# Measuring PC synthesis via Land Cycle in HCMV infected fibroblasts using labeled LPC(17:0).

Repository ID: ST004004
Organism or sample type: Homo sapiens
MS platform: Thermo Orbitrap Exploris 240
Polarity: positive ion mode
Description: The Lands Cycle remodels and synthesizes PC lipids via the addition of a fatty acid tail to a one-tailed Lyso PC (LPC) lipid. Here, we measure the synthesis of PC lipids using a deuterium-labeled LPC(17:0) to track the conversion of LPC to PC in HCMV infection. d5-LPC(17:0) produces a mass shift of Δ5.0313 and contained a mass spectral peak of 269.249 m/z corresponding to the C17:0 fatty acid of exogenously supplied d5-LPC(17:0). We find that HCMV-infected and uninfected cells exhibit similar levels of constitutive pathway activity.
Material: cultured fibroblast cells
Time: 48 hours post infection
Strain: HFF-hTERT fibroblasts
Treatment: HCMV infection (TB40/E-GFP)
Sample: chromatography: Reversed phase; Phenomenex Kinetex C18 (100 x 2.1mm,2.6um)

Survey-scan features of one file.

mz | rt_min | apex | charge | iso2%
549.4874 | 11.79 | 6.9e4 | - | -
435.3216 | 11.79 | 6.4e4 | - | -
1049.8342 | 11.79 | 5.8e4 | - | -
447.1560 | 11.79 | 5.4e4 | - | -
661.5315 | 11.80 | 7.0e5 | 1 | -
710.6802 | 11.80 | 5.2e5 | 1 | 16
682.6490 | 11.80 | 4.1e5 | 1 | -
1891.6976 | 11.80 | 2.8e5 | 1 | -
722.6803 | 11.80 | 1.6e5 | - | -
713.5442 | 11.80 | 1.5e5 | - | -
667.6132 | 11.80 | 1.4e5 | - | -
1035.8343 | 11.80 | 1.2e5 | 1 | -
1284.1012 | 11.80 | 1.2e5 | - | -
696.6645 | 11.80 | 1.2e5 | - | -
654.6179 | 11.80 | 9.9e4 | - | -
911.7873 | 11.80 | 9.9e4 | - | -
697.6676 | 11.80 | 9.0e4 | - | -
910.7844 | 11.80 | 8.3e4 | - | -
939.8190 | 11.80 | 8.1e4 | - | -
467.2210 | 11.80 | 7.6e4 | - | -
1013.9568 | 11.80 | 6.6e4 | - | -
879.8348 | 11.80 | 6.1e4 | - | -
1108.8179 | 11.80 | 6.0e4 | - | -
312.3260 | 11.80 | 5.9e4 | - | -
1287.8567 | 11.82 | 1.1e5 | - | -
454.2280 | 11.82 | 6.3e4 | - | -
751.5608 | 11.82 | 6.1e4 | - | -
1286.3577 | 11.82 | 5.9e4 | 2 | -
484.2751 | 11.82 | 5.7e4 | - | -
760.6958 | 11.83 | 5.0e5 | 1 | 12
1318.1429 | 11.83 | 4.7e5 | 1 | -
732.6647 | 11.83 | 4.4e5 | 1 | -
1313.1875 | 11.83 | 2.8e5 | 1 | 43
1476.2935 | 11.83 | 5.7e4 | - | -
711.5470 | 11.85 | 4.1e5 | 1 | -
746.6804 | 11.85 | 1.3e5 | - | -
381.2975 | 11.85 | 5.6e4 | - | -
573.4400 | 11.86 | 7.8e4 | - | -
869.6978 | 11.87 | 2.3e5 | 1 | -
904.8310 | 11.87 | 1.7e5 | - | -
